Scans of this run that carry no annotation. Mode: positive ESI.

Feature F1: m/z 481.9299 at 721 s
Dominant, above 50% of base peak: [481.9289]
Minor, 5-20%: [461.9501]
Trace, below 5%: [177.1082 288.1869 329.1682 419.2457 447.7563 462.2861]

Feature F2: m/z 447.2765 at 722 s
Dominant, above 50% of base peak: [447.2775]
Minor, 5-20%: [177.1131 221.1380]
Trace, below 5%: [80.0534 89.0570 133.0861 155.1008 243.1563 280.1761 287.1789]

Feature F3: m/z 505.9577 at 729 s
Dominant, above 50% of base peak: [505.9570]
Trace, below 5%: [89.0604 210.1124 221.1070 243.1234 253.1369 279.8250 287.1497 375.2131 499.9571]

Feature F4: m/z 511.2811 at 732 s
Dominant, above 50% of base peak: [511.2788]
Major, 20-50%: [89.0605]
Minor, 5-20%: [102.0694 133.0868]
Trace, below 5%: [67.0145 73.0293 87.0430 111.0410 124.0801 177.1148]

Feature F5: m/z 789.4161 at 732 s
Dominant, above 50% of base peak: [789.4219]
Minor, 5-20%: [758.9648 766.4066]
Trace, below 5%: [675.5994 708.6132 720.0777 731.3207 766.9188 778.3091 787.3703]

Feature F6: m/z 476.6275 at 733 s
Dominant, above 50% of base peak: [265.1630]
Major, 20-50%: [89.0598 102.0704 133.0848 177.1141 221.1418 243.1525 287.6819 463.7854 473.4903]

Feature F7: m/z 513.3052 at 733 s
Dominant, above 50% of base peak: [513.3058]
Trace, below 5%: [133.0845 146.0918 177.1111 199.1248 232.1290 281.1621 331.2013 483.9607 507.0128]

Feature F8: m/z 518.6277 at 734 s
Dominant, above 50% of base peak: [518.6278]
Trace, below 5%: [90.0637 110.0668 117.0899 177.1156 221.1303 277.8127 284.1315 292.8196 460.2509]

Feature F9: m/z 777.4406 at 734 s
Dominant, above 50% of base peak: [777.4344]
Trace, below 5%: [89.0602 177.1159 660.6018 690.6523 747.4364 747.9369 770.9145 773.4808 774.6626]

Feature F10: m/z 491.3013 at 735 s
Dominant, above 50% of base peak: [491.3023]
Trace, below 5%: [102.0655 133.0876 177.1117 199.1269 221.1387 243.1507 265.1630 287.1802 309.1937]

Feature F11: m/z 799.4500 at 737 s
Dominant, above 50% of base peak: [799.4467]
Trace, below 5%: [703.4062 755.0162 755.1506 755.2173 769.4523 769.9456 791.4545]

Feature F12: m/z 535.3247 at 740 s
Dominant, above 50% of base peak: [535.3275]
Trace, below 5%: [89.0586 102.0685 177.1147 199.1266 243.1540 265.1663 287.1810 309.1896 397.2475]

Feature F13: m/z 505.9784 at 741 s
Dominant, above 50% of base peak: [505.9777]
Trace, below 5%: [89.0599 133.0876 155.1012 177.1119 199.1266 221.1382 243.1488 265.1662 309.6902]

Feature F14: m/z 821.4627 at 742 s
Dominant, above 50% of base peak: [821.4615]
Trace, below 5%: [133.0862 441.2666 768.8600 791.0161 791.4680 810.4399 811.9810 818.3911 819.1219]

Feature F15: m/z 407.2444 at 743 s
Dominant, above 50% of base peak: [407.2435]
Minor, 5-20%: [199.1271 243.1549]
Trace, below 5%: [80.0562 177.1117 265.1651 302.1839 345.8833 396.4880 401.9976]

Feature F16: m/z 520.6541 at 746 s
Dominant, above 50% of base peak: [520.6540]
Trace, below 5%: [89.0586 117.0916 133.0851 177.1150 221.1427 243.1494 309.1996 375.2340 397.2383]

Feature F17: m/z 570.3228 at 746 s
Dominant, above 50% of base peak: [570.3217]
Minor, 5-20%: [549.9988 550.3395]
Trace, below 5%: [168.9415 210.1176 353.2124 457.4601 549.1061 550.6744 564.6413]

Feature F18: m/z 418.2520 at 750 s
Dominant, above 50% of base peak: [418.2513]
Trace, below 5%: [155.0958 177.1135 190.1200 221.1393 287.1716 314.6880 331.1944 345.8739 347.7061]

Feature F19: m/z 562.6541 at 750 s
Dominant, above 50% of base peak: [562.6530]
Trace, below 5%: [89.0600 138.8503 278.1703 278.1976 329.1656 542.9879]

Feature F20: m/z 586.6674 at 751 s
Dominant, above 50% of base peak: [133.0796 166.0878 221.1396 389.8916]
Major, 20-50%: [73.0632 89.0601 210.1117 572.0054 579.6499 581.3414]

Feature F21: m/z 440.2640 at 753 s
Dominant, above 50% of base peak: [440.2641]
Trace, below 5%: [89.0612 133.0835 177.1124 199.1236 232.1296 243.1516 435.0184 435.2716 435.5155]

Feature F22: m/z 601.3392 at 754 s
Dominant, above 50% of base peak: [601.3443]
Trace, below 5%: [144.0771 499.7264 512.2289 521.9705 586.6522 589.9719 594.6727 594.8711 594.9993]

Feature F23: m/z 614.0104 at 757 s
Dominant, above 50% of base peak: [614.0092]
Trace, below 5%: [254.1487 265.1654 471.7968 512.7936 594.0231 594.3670 604.5192 607.6866 608.8085]

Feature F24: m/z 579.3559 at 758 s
Dominant, above 50% of base peak: [579.3563]
Trace, below 5%: [89.0594 177.1134 199.1263 221.1415 243.1529 265.1659 287.1764 397.2415 441.2678]

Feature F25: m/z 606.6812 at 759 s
Dominant, above 50% of base peak: [606.6812]
Trace, below 5%: [73.0634 131.0578 263.1322 267.1762 276.1510 495.2753 561.3198 586.6787 587.0095]

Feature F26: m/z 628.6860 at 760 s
Dominant, above 50% of base peak: [628.6846]
Trace, below 5%: [133.0840 235.7984 298.1670 606.9647 608.6944 609.0425 609.3561 616.1645 623.3535]

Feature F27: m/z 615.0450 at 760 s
Dominant, above 50% of base peak: [615.0460]
Minor, 5-20%: [80.0556 89.0606 133.0865]
Trace, below 5%: [221.1431 243.1547 585.0363 594.3668 594.7002 600.0396]

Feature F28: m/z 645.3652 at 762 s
Dominant, above 50% of base peak: [645.3659]
Trace, below 5%: [207.1103 584.0910 629.3510 629.6765 632.6379 639.0424 641.1985 642.6108 642.8893]

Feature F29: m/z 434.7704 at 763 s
Dominant, above 50% of base peak: [434.7717]
Minor, 5-20%: [89.0611 190.1250 251.1648]
Trace, below 5%: [87.0454 133.0861 199.1247 257.8203 323.8702 429.2508]

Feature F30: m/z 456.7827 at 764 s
Dominant, above 50% of base peak: [456.7820]
Trace, below 5%: [133.0876 177.1168 221.1407 243.1568 265.1640 266.1693 309.1913 324.2024 386.2437]

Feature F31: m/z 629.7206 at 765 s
Dominant, above 50% of base peak: [629.7214]
Minor, 5-20%: [133.0857]
Trace, below 5%: [177.1114 199.1229 596.3153 609.0299 609.6911 620.0756 623.7260 627.1928]

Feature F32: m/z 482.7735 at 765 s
Dominant, above 50% of base peak: [482.7724]
Major, 20-50%: [478.7970]
Minor, 5-20%: [479.0478]
Trace, below 5%: [89.0602 175.0864 177.1143 221.1390 258.1441 479.1429 479.5329]

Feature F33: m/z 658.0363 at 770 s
Dominant, above 50% of base peak: [658.0364]
Trace, below 5%: [89.0614 133.0867 221.1394 583.8549 638.3850 654.2941 655.1734 655.8878 656.4633]

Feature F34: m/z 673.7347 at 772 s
Dominant, above 50% of base peak: [673.7382]
Trace, below 5%: [133.0867 177.1108 221.1385 301.8380 419.2511 605.7256 650.0466 663.0416 670.3058]

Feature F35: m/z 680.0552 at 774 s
Dominant, above 50% of base peak: [680.0527]
Trace, below 5%: [307.8581 659.3618 665.3626 669.0861 670.3480 676.0473 676.4438 677.1061 677.5272]

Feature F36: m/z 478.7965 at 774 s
Dominant, above 50% of base peak: [478.7962]
Trace, below 5%: [133.0851 177.1076 199.1262 221.1428 243.1511 265.1655 323.8716 382.9016 467.0434]

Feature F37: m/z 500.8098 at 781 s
Dominant, above 50% of base peak: [500.8086]
Minor, 5-20%: [221.1389 243.1535 279.8413]
Trace, below 5%: [89.0590 133.0869 250.8278 294.8577 489.4097 494.3037]

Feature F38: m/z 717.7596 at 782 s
Dominant, above 50% of base peak: [717.7606]
Trace, below 5%: [89.0594 133.0873 149.0994 177.1255 637.4948 683.9520 710.9536 714.0195 715.3170]

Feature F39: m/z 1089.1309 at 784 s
Dominant, above 50% of base peak: [1089.1301]
Trace, below 5%: [1086.2576]

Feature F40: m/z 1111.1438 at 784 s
Dominant, above 50% of base peak: [1111.1425]
Trace, below 5%: [1036.9258 1044.9188]

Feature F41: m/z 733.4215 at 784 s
Dominant, above 50% of base peak: [733.4206]
Trace, below 5%: [188.1077 210.1192 392.8649 566.7629 687.8740 725.8618 728.6393 728.6984 731.0026]

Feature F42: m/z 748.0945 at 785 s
Dominant, above 50% of base peak: [748.0940]
Trace, below 5%: [133.0870 210.1186 581.3292 733.0349 745.1485 746.2835]

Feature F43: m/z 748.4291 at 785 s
Dominant, above 50% of base peak: [748.4294]
Trace, below 5%: [133.0835 134.0925 210.1175 660.7054 676.5571 681.2136 724.5835 739.3410 743.0201]

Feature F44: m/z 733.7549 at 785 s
Dominant, above 50% of base peak: [733.7552]
Trace, below 5%: [254.1430 276.1589 715.2015 719.0473 727.4126 728.6967 730.3472 730.8182 731.3553]

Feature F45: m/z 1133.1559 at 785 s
Dominant, above 50% of base peak: [1133.1549]
Trace, below 5%: [514.1583 944.7344 1098.9479 1126.5583 1130.1376]

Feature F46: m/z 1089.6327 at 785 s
Dominant, above 50% of base peak: [1089.1316 1089.6327]
Trace, below 5%: [1088.6166 1088.7300 1089.2836 1089.3787 1089.4344 1089.5223 1089.8365 1089.9841]

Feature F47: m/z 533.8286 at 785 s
Dominant, above 50% of base peak: [533.8290]
Minor, 5-20%: [133.0856 323.8673]
Trace, below 5%: [190.1256 221.1378 222.1460 243.1522 309.1931 353.2117 463.2921]

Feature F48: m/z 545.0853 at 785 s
Dominant, above 50% of base peak: [545.0845]
Minor, 5-20%: [133.0865]
Trace, below 5%: [177.1126 221.1396 243.1565 265.1676 279.8410 287.1974 309.1939 470.9589]

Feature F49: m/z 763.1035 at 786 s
Dominant, above 50% of base peak: [763.1037]
Trace, below 5%: [185.0789 662.7912 719.5273 742.9451 757.1006 758.3146]

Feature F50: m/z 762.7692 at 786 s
Dominant, above 50% of base peak: [762.7685]
Trace, below 5%: [51.9479 329.1643 711.5175 734.5291 756.6859 758.7734 758.8359 758.8963 761.0284]

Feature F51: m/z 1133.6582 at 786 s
Dominant, above 50% of base peak: [1133.6562]
Trace, below 5%: [900.0001 1124.3245 1129.6123]

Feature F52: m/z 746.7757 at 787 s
Dominant, above 50% of base peak: [746.7742]
Trace, below 5%: [89.0615 507.3120 698.7373 725.0903 739.0066 739.3898 741.8933 743.9815 744.9319]

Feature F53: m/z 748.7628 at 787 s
Dominant, above 50% of base peak: [748.7623]
Trace, below 5%: [232.1302 376.7373 537.3192 575.1279 602.2665 687.9658 690.3742 745.4612]

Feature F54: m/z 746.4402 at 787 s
Dominant, above 50% of base peak: [746.4404]
Trace, below 5%: [210.1115 300.1929 638.8021 702.3657 733.9413 739.5420 741.8091 741.9016 743.3691]

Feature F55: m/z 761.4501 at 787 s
Dominant, above 50% of base peak: [761.4500]
Trace, below 5%: [89.0602 133.0851 166.0933 279.8223 673.1176 676.3875 719.5952 758.5981 758.6539]

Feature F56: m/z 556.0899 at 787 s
Dominant, above 50% of base peak: [556.0897]
Trace, below 5%: [124.0833 133.0859 221.1555 243.1532 280.1770 309.1916 412.2586 456.2802 544.0030]

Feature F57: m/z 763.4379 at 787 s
Dominant, above 50% of base peak: [763.4396]
Trace, below 5%: [122.0638 254.1429 628.3677 697.7966 698.3855 706.0905 755.1074 755.2408 761.4366]

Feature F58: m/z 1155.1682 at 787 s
Dominant, above 50% of base peak: [1155.1680]
Trace, below 5%: [131.0376 950.0780 1151.7994 1151.9780 1152.2229]

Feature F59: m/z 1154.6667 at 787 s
Dominant, above 50% of base peak: [1154.6663]
Trace, below 5%: [1147.5096 1153.1571]

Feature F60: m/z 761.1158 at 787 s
Dominant, above 50% of base peak: [761.1162]
Trace, below 5%: [144.0804 188.1049 700.6515 705.3245 737.8619 741.6446 753.7156 757.7056 759.3792]

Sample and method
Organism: Mus musculus
Instrument: 6545 Q-TOF LC/MS
Latitude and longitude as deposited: 40.00 N, 83.02 W
Extract: chloroform-methanol-water (1:3:1)
Health: ARDS model
Material: bronchoalveolar lavage fluid
Treatment: LPS-induced ARDS, no EV
Title: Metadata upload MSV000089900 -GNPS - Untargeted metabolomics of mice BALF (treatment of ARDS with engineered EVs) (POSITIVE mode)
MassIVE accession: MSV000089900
